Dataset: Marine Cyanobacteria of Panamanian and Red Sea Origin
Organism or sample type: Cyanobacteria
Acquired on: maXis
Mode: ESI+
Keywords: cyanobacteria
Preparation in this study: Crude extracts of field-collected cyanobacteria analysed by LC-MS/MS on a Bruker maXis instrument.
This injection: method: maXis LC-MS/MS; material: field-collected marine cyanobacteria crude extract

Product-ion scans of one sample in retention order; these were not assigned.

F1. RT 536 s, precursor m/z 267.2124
productMz: [97.1043, 103.0729, 117.0871, 137.1373, 191.1764, 211.2044, 229.2178, 247.2247, 265.1069, 265.1456]
y: [0.08, 0.12, 0.11, 0.06, 0.06, 0.34, 1.00, 0.25, 0.12, 0.06]

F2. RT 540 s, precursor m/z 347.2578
productMz: [133.1043, 141.0695, 221.1179, 233.1567, 249.1149, 267.1633, 283.2056, 285.1655, 303.1815, 347.2530]
y: [0.08, 0.10, 0.08, 0.08, 0.08, 0.09, 0.10, 0.14, 0.21, 1.00]

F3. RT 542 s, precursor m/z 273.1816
productMz: [123.1183, 212.2105, 229.2144, 230.2189, 231.2239, 247.2367, 248.2305, 249.2322, 271.2138, 273.1793]
y: [0.07, 0.24, 0.29, 1.00, 0.21, 0.08, 0.30, 0.10, 0.08, 0.48]

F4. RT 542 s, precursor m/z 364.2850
productMz: [143.0750, 163.0918, 194.0832, 281.1176, 303.1460, 321.1554, 331.2592, 339.1674, 362.2415, 364.2838]
y: [0.17, 0.15, 0.15, 0.19, 0.30, 0.22, 0.15, 0.19, 0.16, 1.00]

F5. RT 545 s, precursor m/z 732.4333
productMz: [174.0894, 217.1182, 258.1595, 322.2136, 367.2246, 371.2531, 372.2571, 387.2482, 388.2487, 416.2238]
y: [0.14, 0.14, 0.12, 0.09, 0.21, 1.00, 0.11, 0.47, 0.09, 0.10]

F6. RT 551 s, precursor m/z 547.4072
productMz: [171.1100, 293.1773, 311.1902, 312.1930, 329.1992, 330.2005, 450.2362, 460.2237, 523.2677, 545.3574]
y: [0.21, 0.83, 1.00, 0.29, 0.50, 0.24, 0.20, 0.21, 0.21, 0.28]

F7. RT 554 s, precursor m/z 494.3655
productMz: [119.0806, 147.0735, 162.0913, 163.0919, 164.1030, 208.1329, 209.1346, 430.3110, 448.3204, 449.3233]
y: [0.13, 0.08, 1.00, 0.16, 0.20, 0.40, 0.11, 0.12, 0.31, 0.15]

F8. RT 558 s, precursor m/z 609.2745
productMz: [476.2122, 531.2379, 532.2395, 550.2582, 551.2617, 559.2324, 591.2568, 606.2437, 607.2577, 609.2695]
y: [0.09, 0.19, 0.12, 0.26, 0.11, 0.15, 0.11, 0.11, 0.07, 1.00]

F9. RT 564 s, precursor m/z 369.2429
productMz: [161.0982, 199.1117, 209.1363, 286.1778, 325.2071, 367.1690, 367.2247, 367.2837, 369.2396]
y: [0.02, 0.02, 0.02, 0.03, 0.03, 0.04, 0.02, 0.06, 1.00]

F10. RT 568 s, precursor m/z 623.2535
productMz: [422.2466, 451.2194, 466.2341, 493.2631, 504.2545, 523.2351, 539.2628, 565.2405, 621.2386, 623.2514]
y: [0.34, 0.33, 0.49, 0.34, 0.38, 0.41, 0.37, 0.35, 0.96, 1.00]

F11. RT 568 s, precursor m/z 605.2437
productMz: [477.2237, 499.2112, 503.2435, 521.2503, 531.2376, 549.2464, 550.2543, 559.2325, 591.2593, 605.2356]
y: [0.45, 0.32, 0.65, 0.34, 0.85, 0.50, 1.00, 0.88, 0.88, 0.36]

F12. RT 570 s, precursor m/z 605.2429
productMz: [475.2094, 477.2242, 485.2322, 500.2168, 501.2230, 549.2469, 550.2545, 559.2299, 591.2579, 605.2399]
y: [0.28, 0.27, 0.24, 0.35, 0.27, 0.33, 0.44, 0.64, 0.53, 1.00]

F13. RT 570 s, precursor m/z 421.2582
productMz: [171.1369, 321.2425, 386.0400, 419.2816, 419.3634, 421.2554]
y: [0.07, 0.11, 0.08, 0.08, 0.06, 1.00]

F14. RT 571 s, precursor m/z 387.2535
productMz: [179.0681, 180.0691, 260.1732, 301.1750, 302.1846, 329.2443, 343.1909, 370.2422, 385.2761, 387.2496]
y: [1.00, 0.15, 0.17, 0.11, 0.11, 0.10, 0.15, 0.13, 0.10, 0.80]

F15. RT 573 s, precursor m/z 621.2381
productMz: [451.2142, 465.2296, 474.2418, 475.2443, 492.2107, 521.2540, 538.2547, 547.2343, 565.2417, 621.2333]
y: [0.27, 0.35, 0.52, 0.26, 0.30, 0.37, 0.40, 0.24, 0.38, 1.00]

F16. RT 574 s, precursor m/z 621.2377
productMz: [451.2101, 465.2294, 466.2365, 474.2404, 493.2622, 534.2259, 537.2463, 538.2585, 565.2437, 621.2343]
y: [0.38, 0.26, 0.41, 0.63, 0.30, 0.37, 0.30, 0.61, 0.51, 1.00]

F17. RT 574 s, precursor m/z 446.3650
productMz: [117.0643, 144.0792, 147.0817, 162.0903, 164.1074, 165.1086, 208.1310, 400.3243, 401.3232, 446.3637]
y: [0.10, 0.09, 0.20, 0.77, 1.00, 0.18, 0.46, 0.37, 0.20, 0.20]

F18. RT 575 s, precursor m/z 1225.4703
productMz: [603.2233, 605.2391, 606.2423, 607.2463, 619.2137, 621.2318, 622.2335, 623.2407, 625.2651, 626.2604]
y: [0.19, 1.00, 0.33, 0.15, 0.17, 0.57, 0.29, 0.09, 0.36, 0.11]

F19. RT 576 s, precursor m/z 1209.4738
productMz: [529.2156, 530.2324, 603.2257, 604.2285, 605.2380, 606.2400, 607.2474, 1209.4707]
y: [0.07, 0.05, 0.22, 0.13, 1.00, 0.35, 0.08, 0.07]

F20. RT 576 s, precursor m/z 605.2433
productMz: [490.2354, 498.2030, 499.2101, 500.2198, 501.2251, 502.2290, 529.2228, 530.2243, 603.2213, 605.2387]
y: [0.09, 0.07, 0.16, 0.43, 0.39, 0.16, 0.32, 0.10, 0.15, 1.00]

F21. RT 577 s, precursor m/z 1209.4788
productMz: [529.2202, 603.2201, 604.2280, 605.2380, 606.2429, 607.2454, 1209.4614]
y: [0.04, 0.21, 0.10, 1.00, 0.48, 0.14, 0.05]

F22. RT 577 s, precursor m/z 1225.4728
productMz: [603.2244, 604.2274, 605.2382, 606.2404, 607.2423, 619.2174, 621.2330, 622.2358, 623.2405, 625.2619]
y: [0.22, 0.10, 1.00, 0.47, 0.11, 0.24, 0.86, 0.35, 0.11, 0.13]

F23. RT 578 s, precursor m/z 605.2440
productMz: [490.2361, 499.2120, 500.2194, 501.2275, 502.2325, 527.2089, 529.2233, 530.2250, 603.2213, 605.2391]
y: [0.13, 0.21, 0.56, 0.39, 0.13, 0.11, 0.49, 0.18, 0.25, 1.00]

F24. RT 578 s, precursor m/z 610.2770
productMz: [476.2164, 485.2311, 515.2397, 531.2374, 532.2464, 550.2554, 559.2329, 591.2559, 607.2437, 610.2745]
y: [0.22, 0.25, 0.23, 0.58, 0.30, 0.33, 0.44, 0.36, 0.44, 1.00]

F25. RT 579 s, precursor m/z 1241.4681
productMz: [534.2300, 605.2355, 619.2162, 620.2220, 621.2330, 622.2352, 623.2836, 624.2474, 624.2896, 1241.4559]
y: [0.08, 0.06, 0.14, 0.09, 1.00, 0.44, 0.18, 0.07, 0.09, 0.06]

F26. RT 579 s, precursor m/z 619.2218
productMz: [474.2410, 475.2445, 490.2336, 499.2109, 531.2354, 534.2233, 550.2559, 559.2362, 605.2781, 619.2166]
y: [1.00, 0.30, 0.29, 0.32, 0.38, 0.61, 0.27, 0.35, 0.27, 0.35]

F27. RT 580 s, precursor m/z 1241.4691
productMz: [619.2196, 620.2171, 621.2328, 622.2391, 623.2800, 624.2880, 627.2294, 628.2042, 635.2504, 1239.4380]
y: [0.20, 0.09, 1.00, 0.26, 0.13, 0.19, 0.07, 0.07, 0.07, 0.06]

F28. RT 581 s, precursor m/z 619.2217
productMz: [474.2418, 503.2418, 515.2415, 531.2372, 534.2264, 549.2511, 550.2557, 551.2615, 559.2336, 605.2746]
y: [0.90, 0.51, 0.37, 0.76, 0.43, 0.51, 0.72, 0.55, 1.00, 0.66]

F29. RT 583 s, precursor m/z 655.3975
productMz: [163.1104, 267.1209, 323.1853, 324.1907, 463.3047, 489.2459, 527.2984, 545.3107, 546.3160, 655.3923]
y: [0.31, 1.00, 0.77, 0.30, 0.25, 0.30, 0.29, 0.81, 0.37, 0.46]

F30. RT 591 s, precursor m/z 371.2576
productMz: [119.0870, 155.0844, 201.1262, 229.1544, 244.1801, 309.2173, 327.2253, 355.2590, 369.2407, 371.2539]
y: [0.06, 0.10, 0.07, 0.08, 0.08, 0.07, 0.14, 0.07, 0.24, 1.00]

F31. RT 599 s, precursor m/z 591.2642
productMz: [474.2304, 477.2624, 530.2202, 532.2385, 533.2526, 534.2547, 589.2458, 589.3184, 589.3868, 591.2593]
y: [0.11, 0.23, 0.11, 0.16, 0.22, 0.12, 0.65, 0.12, 0.12, 1.00]

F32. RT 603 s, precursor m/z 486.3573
productMz: [149.0234, 150.0249, 174.9622, 205.0868, 206.0809, 299.1249, 417.0255, 450.7421, 484.3743, 486.3566]
y: [1.00, 0.12, 0.13, 0.16, 0.10, 0.10, 0.49, 0.10, 0.12, 0.47]

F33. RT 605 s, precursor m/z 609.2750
productMz: [419.2784, 463.2065, 477.2257, 499.2405, 548.2455, 549.2457, 550.2560, 551.2601, 607.2570, 609.2710]
y: [0.09, 0.08, 0.10, 0.22, 0.07, 0.13, 0.28, 0.13, 0.17, 1.00]

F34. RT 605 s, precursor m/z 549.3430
productMz: [207.0618, 308.0964, 313.2032, 377.1920, 437.2129, 489.3127, 546.2906, 546.3786, 547.3253, 549.3393]
y: [0.06, 0.10, 0.09, 0.08, 0.06, 0.13, 0.07, 0.07, 0.09, 1.00]

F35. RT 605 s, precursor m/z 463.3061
productMz: [131.0814, 142.1582, 164.1060, 208.0927, 240.1423, 255.1019, 269.1622, 333.1777, 359.2846, 463.3033]
y: [0.07, 0.07, 0.15, 0.10, 0.05, 0.07, 0.07, 0.07, 0.08, 1.00]

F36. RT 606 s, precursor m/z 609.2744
productMz: [419.2745, 463.2112, 477.2260, 478.2348, 499.2388, 548.2355, 549.2498, 550.2571, 551.2572, 609.2694]
y: [0.18, 0.12, 0.10, 0.13, 0.15, 0.11, 0.10, 0.65, 0.22, 1.00]

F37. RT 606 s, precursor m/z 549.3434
productMz: [265.0693, 276.1633, 308.0990, 377.1910, 378.2024, 433.2404, 489.3186, 546.3835, 547.3593, 549.3395]
y: [0.07, 0.07, 0.06, 0.16, 0.07, 0.06, 0.08, 0.11, 0.08, 1.00]

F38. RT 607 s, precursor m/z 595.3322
productMz: [292.1704, 313.2042, 331.2203, 362.2131, 378.2166, 421.2357, 522.3048, 534.2511, 567.2957, 595.3246]
y: [0.09, 0.07, 0.07, 0.08, 0.12, 0.11, 0.09, 0.07, 0.15, 1.00]

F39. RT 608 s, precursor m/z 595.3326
productMz: [362.2213, 476.2504, 479.2477, 493.2572, 507.2722, 522.3000, 523.2932, 566.2839, 567.2979, 595.3286]
y: [0.06, 0.08, 0.05, 0.07, 0.05, 0.06, 0.05, 0.06, 0.12, 1.00]

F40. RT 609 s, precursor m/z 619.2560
productMz: [474.2413, 499.2108, 531.2389, 545.2182, 549.2495, 550.2577, 551.2643, 559.2322, 605.2751, 619.2526]
y: [0.80, 0.32, 0.95, 0.37, 0.45, 0.62, 0.54, 1.00, 0.48, 0.34]

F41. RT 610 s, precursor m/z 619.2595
productMz: [474.2411, 499.2117, 500.2190, 501.2243, 545.2186, 546.2222, 550.2495, 559.2321, 617.2399, 619.2534]
y: [0.18, 0.22, 0.40, 0.24, 0.29, 0.19, 0.14, 0.16, 0.27, 1.00]

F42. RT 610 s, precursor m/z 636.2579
productMz: [499.2124, 500.2209, 501.2216, 503.2422, 504.2543, 548.2440, 549.2435, 550.2531, 633.3371, 636.2532]
y: [0.41, 0.68, 0.24, 0.35, 0.22, 0.75, 0.44, 0.20, 0.18, 1.00]

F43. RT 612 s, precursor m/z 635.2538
productMz: [498.2063, 499.2119, 500.2181, 501.2210, 504.2477, 548.2406, 549.2432, 632.4111, 633.4095, 635.2472]
y: [0.09, 0.17, 0.20, 0.13, 0.12, 0.38, 0.11, 0.13, 0.09, 1.00]

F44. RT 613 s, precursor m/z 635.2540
productMz: [499.2101, 500.2175, 501.2229, 503.2413, 504.2487, 548.2407, 549.2469, 632.4131, 633.4075, 635.2455]
y: [0.18, 0.24, 0.13, 0.11, 0.16, 0.29, 0.15, 0.12, 0.10, 1.00]

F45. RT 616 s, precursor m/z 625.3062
productMz: [359.2226, 376.2309, 465.2205, 503.2444, 504.2489, 549.2844, 581.3105, 582.3109, 623.2825, 625.3021]
y: [0.12, 0.15, 0.13, 0.24, 0.18, 0.19, 0.77, 0.34, 0.31, 1.00]

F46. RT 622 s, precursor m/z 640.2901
productMz: [465.2261, 480.2493, 501.2206, 503.2402, 550.2578, 565.2419, 566.2440, 637.2980, 638.2958, 640.2838]
y: [0.12, 0.19, 0.20, 0.17, 0.14, 1.00, 0.33, 0.47, 0.29, 0.23]

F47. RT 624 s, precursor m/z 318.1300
productMz: [222.0954, 229.1041, 235.0878, 236.0926, 242.0945, 243.1010, 249.0993, 250.1087, 251.1152, 302.1219]
y: [0.08, 0.11, 0.26, 0.32, 0.12, 0.27, 0.16, 1.00, 0.17, 0.14]

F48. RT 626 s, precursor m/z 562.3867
productMz: [420.2276, 492.2123, 493.2642, 503.2413, 504.2447, 505.2307, 521.2548, 537.2488, 538.2502, 562.3919]
y: [0.49, 0.31, 0.39, 1.00, 0.24, 0.17, 0.79, 0.53, 0.16, 0.27]

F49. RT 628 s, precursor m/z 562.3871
productMz: [420.2331, 421.2330, 477.2624, 492.2149, 493.2579, 503.2432, 504.2472, 521.2525, 522.2598, 537.2475]
y: [0.47, 0.13, 0.16, 0.19, 0.25, 1.00, 0.22, 0.65, 0.18, 0.45]

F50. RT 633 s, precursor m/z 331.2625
productMz: [213.2048, 329.1526, 331.2586]
y: [0.07, 0.11, 1.00]

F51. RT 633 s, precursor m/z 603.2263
productMz: [376.2251, 499.2058, 500.2136, 516.1741, 529.1735, 542.1873, 544.2108, 545.2155, 546.2213, 603.2213]
y: [0.10, 0.08, 0.12, 0.09, 0.10, 0.15, 1.00, 0.29, 0.10, 0.29]

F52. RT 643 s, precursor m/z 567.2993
productMz: [259.1309, 276.2663, 313.2739, 314.2759, 503.2396, 539.2623, 550.2661, 551.5051, 565.2498, 567.2952]
y: [0.12, 0.10, 0.19, 0.11, 0.11, 0.15, 0.12, 0.17, 0.13, 1.00]

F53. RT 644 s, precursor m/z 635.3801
productMz: [187.0733, 205.0829, 211.0984, 233.0834, 251.0909, 252.0890, 269.1020, 575.3515, 633.4824, 635.3730]
y: [0.16, 0.18, 0.26, 0.13, 0.50, 0.14, 0.24, 0.15, 0.15, 1.00]

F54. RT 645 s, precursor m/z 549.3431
productMz: [151.0771, 185.0850, 197.0826, 207.0651, 209.1357, 223.0945, 225.0750, 437.2130, 489.3106, 549.3384]
y: [0.09, 0.10, 0.07, 0.11, 0.08, 0.07, 0.12, 0.09, 0.11, 1.00]

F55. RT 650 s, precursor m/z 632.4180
productMz: [187.0734, 209.0829, 233.0808, 251.0906, 269.1020, 381.2303, 403.2148, 629.4134, 630.4069, 632.4101]
y: [0.80, 0.47, 0.56, 0.56, 0.57, 0.37, 0.57, 0.50, 0.43, 1.00]

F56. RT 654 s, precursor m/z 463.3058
productMz: [177.0894, 361.2691, 374.3365, 391.1487, 446.3807, 461.3159, 461.3516, 463.3026]
y: [0.03, 0.03, 0.03, 0.04, 0.03, 0.02, 0.03, 1.00]

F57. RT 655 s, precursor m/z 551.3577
productMz: [185.0801, 207.0657, 226.0780, 278.2865, 377.1868, 534.5110, 535.5460, 549.2386, 549.3401, 551.3558]
y: [0.10, 0.15, 0.07, 0.08, 0.08, 0.08, 0.07, 0.11, 0.62, 1.00]

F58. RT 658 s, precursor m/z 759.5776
productMz: [184.0731, 202.1260, 322.2076, 339.2843, 505.2521, 535.3238, 569.3464, 647.4514, 648.4462, 759.5735]
y: [0.09, 0.09, 0.09, 0.09, 0.08, 0.14, 0.08, 0.17, 0.22, 1.00]

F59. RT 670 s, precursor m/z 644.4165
productMz: [234.1494, 262.1452, 274.1466, 280.1526, 320.1501, 472.2656, 474.2792, 584.3906, 586.4041, 644.4113]
y: [0.21, 0.14, 0.14, 0.16, 0.18, 0.17, 0.16, 0.14, 0.13, 1.00]

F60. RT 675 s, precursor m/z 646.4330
productMz: [473.2324, 499.2094, 503.2444, 549.2852, 559.2711, 579.2984, 587.2656, 633.3079, 644.4159, 646.4286]
y: [0.08, 0.07, 0.11, 0.18, 1.00, 0.07, 0.24, 0.22, 0.07, 0.45]

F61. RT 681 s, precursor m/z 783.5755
productMz: [184.0717, 301.1422, 391.2798, 392.2811, 393.2975, 394.3006, 395.3008, 413.2650, 414.2641, 780.5163]
y: [0.21, 0.06, 0.20, 0.08, 0.96, 0.32, 0.10, 1.00, 0.36, 0.08]

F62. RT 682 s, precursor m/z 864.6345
productMz: [301.1439, 413.2624, 414.2664, 472.3374, 474.3539, 475.3603, 476.3605, 477.3185, 478.3202, 479.3347]
y: [0.06, 0.13, 0.05, 0.13, 1.00, 0.46, 0.12, 0.50, 0.11, 0.10]

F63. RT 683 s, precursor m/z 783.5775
productMz: [184.0740, 301.1389, 391.2815, 392.2847, 393.2968, 394.3024, 413.2657, 414.2675, 415.2708]
y: [0.09, 0.06, 0.69, 0.27, 0.63, 0.15, 1.00, 0.37, 0.06]

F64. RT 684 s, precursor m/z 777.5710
productMz: [301.1405, 391.2805, 392.2834, 413.2659, 414.2698, 777.5663]
y: [0.09, 0.76, 0.14, 1.00, 0.17, 0.07]

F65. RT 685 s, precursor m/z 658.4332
productMz: [219.1406, 246.1475, 274.1435, 292.1548, 374.1585, 426.2597, 486.2789, 538.3834, 655.4495, 658.4276]
y: [0.07, 0.15, 0.17, 0.15, 0.07, 0.07, 0.14, 0.12, 0.07, 1.00]

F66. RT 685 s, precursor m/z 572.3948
productMz: [175.1117, 202.1233, 220.1334, 248.1256, 288.1210, 317.1743, 401.2607, 460.2711, 512.3738, 572.3894]
y: [0.08, 0.14, 0.09, 0.14, 0.08, 0.08, 0.10, 0.08, 0.14, 1.00]

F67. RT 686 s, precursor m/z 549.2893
productMz: [175.1114, 202.1198, 220.1325, 248.1247, 249.1247, 266.1362, 267.1395, 461.2411, 521.2873, 549.2861]
y: [0.12, 0.17, 0.11, 0.29, 0.11, 0.48, 0.11, 0.13, 0.13, 1.00]

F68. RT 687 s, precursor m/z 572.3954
productMz: [202.1229, 220.1304, 248.1275, 266.1386, 288.1245, 348.1388, 400.2449, 460.2672, 512.3672, 572.3925]
y: [0.11, 0.07, 0.14, 0.06, 0.06, 0.06, 0.11, 0.04, 0.04, 1.00]

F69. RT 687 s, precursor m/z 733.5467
productMz: [181.0506, 184.0727, 253.0706, 271.0829, 300.2111, 367.2189, 376.2335, 495.3370, 731.4886, 733.5431]
y: [0.08, 0.15, 0.27, 0.10, 0.09, 0.09, 0.11, 0.09, 0.16, 1.00]

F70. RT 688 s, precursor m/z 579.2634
productMz: [420.2292, 503.2420, 504.2485, 507.2780, 508.2751, 535.2710, 536.2706, 551.2610, 577.3764, 579.2619]
y: [0.21, 0.38, 0.13, 0.10, 0.07, 0.44, 0.13, 0.07, 0.13, 1.00]

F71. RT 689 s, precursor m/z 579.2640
productMz: [292.1564, 420.2298, 421.2351, 503.2427, 504.2481, 535.2683, 536.2725, 551.2658, 577.3759, 579.2592]
y: [0.08, 0.14, 0.11, 0.44, 0.19, 0.25, 0.11, 0.10, 0.14, 1.00]

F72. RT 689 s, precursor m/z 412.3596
productMz: [105.0689, 106.0754, 133.1068, 308.2960, 320.2912, 384.3681, 391.3680, 395.3687, 410.3640, 412.3569]
y: [0.16, 0.04, 0.03, 0.10, 0.11, 0.04, 0.04, 0.08, 0.04, 1.00]

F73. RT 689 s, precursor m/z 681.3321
productMz: [339.3453, 376.2306, 479.2435, 565.2777, 576.2697, 579.2946, 580.3033, 581.3059, 607.2885, 681.3271]
y: [0.07, 0.11, 0.11, 0.12, 0.08, 0.08, 0.42, 0.18, 0.07, 1.00]

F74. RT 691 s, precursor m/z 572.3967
productMz: [202.1226, 220.1327, 248.1274, 266.1392, 288.1201, 348.1414, 400.2457, 460.2674, 512.3726, 572.3924]
y: [0.11, 0.04, 0.22, 0.06, 0.07, 0.05, 0.13, 0.11, 0.08, 1.00]

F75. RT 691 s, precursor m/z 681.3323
productMz: [376.2274, 479.2441, 521.2892, 547.2718, 565.2787, 579.2953, 580.3026, 581.3044, 594.3110, 681.3284]
y: [0.09, 0.15, 0.08, 0.08, 0.18, 0.17, 0.39, 0.16, 0.13, 1.00]

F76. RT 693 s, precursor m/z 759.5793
productMz: [184.0713, 305.0973, 535.3253, 536.3302, 647.4500, 648.4581, 663.4643, 703.4529, 757.5024, 759.5747]
y: [0.08, 0.06, 0.11, 0.05, 0.16, 0.05, 0.05, 0.06, 0.06, 1.00]

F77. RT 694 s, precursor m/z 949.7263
productMz: [376.2453, 416.2402, 486.2675, 486.3533, 487.3622, 495.3349, 561.3768, 639.3306, 946.5878, 949.7145]
y: [0.08, 0.07, 0.07, 1.00, 0.38, 0.09, 0.09, 0.10, 0.07, 0.09]

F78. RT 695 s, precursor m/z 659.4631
productMz: [121.1006, 246.1463, 247.1309, 269.1515, 334.1300, 465.3297, 599.4354, 656.4757, 657.4656, 659.4598]
y: [0.13, 0.15, 0.15, 0.12, 0.20, 0.11, 0.13, 0.11, 0.19, 1.00]

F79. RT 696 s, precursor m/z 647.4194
productMz: [235.1305, 263.1298, 343.1953, 374.2088, 390.2428, 392.2587, 475.3044, 643.4980, 645.4775, 647.4122]
y: [0.11, 0.13, 0.11, 0.11, 0.10, 0.11, 0.12, 0.10, 0.22, 1.00]

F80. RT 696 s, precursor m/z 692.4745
productMz: [157.1031, 390.2475, 520.3222, 521.3219, 632.4424, 689.4991, 690.4662, 690.5162, 690.9676, 692.4650]
y: [0.10, 0.20, 0.12, 0.11, 0.15, 0.13, 0.16, 0.12, 0.13, 1.00]

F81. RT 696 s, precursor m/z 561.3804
productMz: [142.9369, 208.1319, 237.1153, 449.2419, 514.3807, 523.2883, 558.4407, 559.3971, 559.4448, 561.3735]
y: [0.22, 0.17, 0.14, 0.12, 0.13, 0.13, 0.23, 0.16, 0.24, 1.00]

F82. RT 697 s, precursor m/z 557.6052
productMz: [95.0847, 109.1007, 111.1146, 123.1155, 151.1448, 160.0847, 165.1650, 237.1143, 555.3892, 557.6037]
y: [0.22, 0.25, 0.24, 0.28, 0.26, 0.23, 0.22, 0.25, 1.00, 0.64]

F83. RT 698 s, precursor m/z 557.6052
productMz: [109.1004, 111.1153, 162.0901, 164.1069, 165.1622, 195.0627, 237.1154, 514.3983, 555.3839, 557.5998]
y: [0.72, 0.46, 0.34, 0.39, 0.37, 0.34, 0.35, 0.40, 0.51, 1.00]

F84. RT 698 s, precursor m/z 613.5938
productMz: [111.1168, 133.0969, 146.1147, 189.1618, 191.1738, 389.3401, 390.2422, 611.4605, 611.4752, 613.5900]
y: [0.09, 0.10, 0.11, 0.09, 0.10, 0.10, 0.13, 0.09, 0.10, 1.00]

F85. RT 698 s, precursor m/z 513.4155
productMz: [249.1562, 326.0723, 469.3550, 479.3657, 511.3622, 511.5004, 513.4111]
y: [0.04, 0.05, 0.04, 0.05, 0.66, 0.05, 1.00]

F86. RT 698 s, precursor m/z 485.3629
productMz: [153.0957, 167.0724, 227.0920, 483.3688, 485.3614]
y: [0.08, 0.08, 0.15, 0.13, 1.00]

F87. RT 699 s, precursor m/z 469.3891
productMz: [149.0762, 159.1137, 173.0674, 189.1290, 195.0622, 213.0767, 282.2735, 463.3872, 467.3204, 469.3846]
y: [0.05, 0.05, 0.06, 0.06, 0.04, 0.06, 0.04, 0.06, 0.04, 1.00]

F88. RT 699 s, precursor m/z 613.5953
productMz: [109.1002, 161.1331, 163.1504, 191.1843, 347.2892, 348.2951, 390.2440, 611.4285, 611.9218, 613.5924]
y: [0.11, 0.10, 0.18, 0.13, 0.10, 0.13, 0.16, 0.11, 0.10, 1.00]

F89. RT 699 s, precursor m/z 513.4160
productMz: [164.1070, 242.1056, 413.2624, 439.2592, 510.2771, 510.3766, 511.2616, 511.3643, 513.4106]
y: [0.04, 0.04, 0.03, 0.03, 0.03, 0.05, 0.03, 0.27, 1.00]

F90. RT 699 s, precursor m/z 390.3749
productMz: [54.0579, 130.1587, 149.0228, 156.1400, 165.1302, 167.0326, 226.2202, 268.2589, 279.1584, 390.3734]
y: [0.09, 0.14, 0.35, 0.08, 0.09, 0.13, 0.10, 0.09, 0.10, 1.00]

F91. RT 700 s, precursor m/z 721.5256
productMz: [184.0760, 284.2929, 524.4976, 542.5110, 544.5260, 663.4868, 664.5017, 718.4424, 718.5798, 721.5196]
y: [0.08, 0.11, 0.09, 0.12, 0.09, 0.09, 0.08, 0.08, 0.10, 1.00]

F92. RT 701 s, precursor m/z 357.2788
productMz: [119.0844, 181.0859, 326.3561, 355.1769, 357.2748]
y: [0.05, 0.05, 0.06, 0.06, 1.00]

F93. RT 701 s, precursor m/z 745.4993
productMz: [109.0988, 151.0772, 277.1551, 379.2224, 380.3139, 413.2664, 511.2646, 686.4883, 743.4444, 745.4943]
y: [0.12, 0.13, 0.18, 0.20, 0.12, 0.16, 0.16, 0.13, 0.21, 1.00]

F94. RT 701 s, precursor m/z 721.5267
productMz: [249.1562, 266.2781, 295.1675, 379.2192, 524.5005, 543.5135, 718.4792, 718.5684, 719.4666, 721.5191]
y: [0.07, 0.07, 0.09, 0.07, 0.07, 0.08, 0.11, 0.07, 0.13, 1.00]

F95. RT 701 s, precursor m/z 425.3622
productMz: [146.1267, 154.0922, 209.0598, 253.2063, 349.1753, 381.3402, 393.3507, 411.3633, 423.2950, 425.3593]
y: [0.03, 0.04, 0.03, 0.03, 0.03, 0.02, 0.04, 0.03, 0.02, 1.00]

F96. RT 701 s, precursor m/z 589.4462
productMz: [91.0544, 185.1515, 306.2191, 397.2759, 458.2429, 491.2271, 572.4401, 586.2759, 587.4109, 589.4439]
y: [0.07, 0.07, 0.07, 0.10, 0.09, 0.08, 0.09, 0.06, 0.09, 1.00]

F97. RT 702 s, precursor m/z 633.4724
productMz: [155.0674, 358.2181, 376.2276, 377.2263, 577.4543, 578.4704, 612.4184, 630.4547, 631.4508, 633.4669]
y: [0.09, 0.06, 0.12, 0.07, 0.09, 0.08, 0.06, 0.15, 0.11, 1.00]

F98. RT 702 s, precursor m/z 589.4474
productMz: [107.0848, 157.1056, 159.1221, 196.1705, 217.1315, 253.1288, 265.1609, 495.3702, 587.4295, 589.4445]
y: [0.06, 0.05, 0.05, 0.05, 0.05, 0.06, 0.06, 0.07, 0.13, 1.00]

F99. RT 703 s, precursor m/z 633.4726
productMz: [230.1088, 250.1425, 335.2735, 376.2275, 465.3386, 561.2982, 577.4601, 630.4564, 631.4544, 633.4704]
y: [0.09, 0.06, 0.06, 0.13, 0.07, 0.06, 0.07, 0.13, 0.12, 1.00]

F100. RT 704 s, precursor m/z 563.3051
productMz: [435.2520, 436.2619, 447.2144, 461.2337, 533.2523, 535.2911, 536.2770, 536.3060, 561.2822, 563.3014]
y: [0.06, 0.06, 0.09, 0.04, 0.05, 0.11, 0.05, 0.04, 0.14, 1.00]
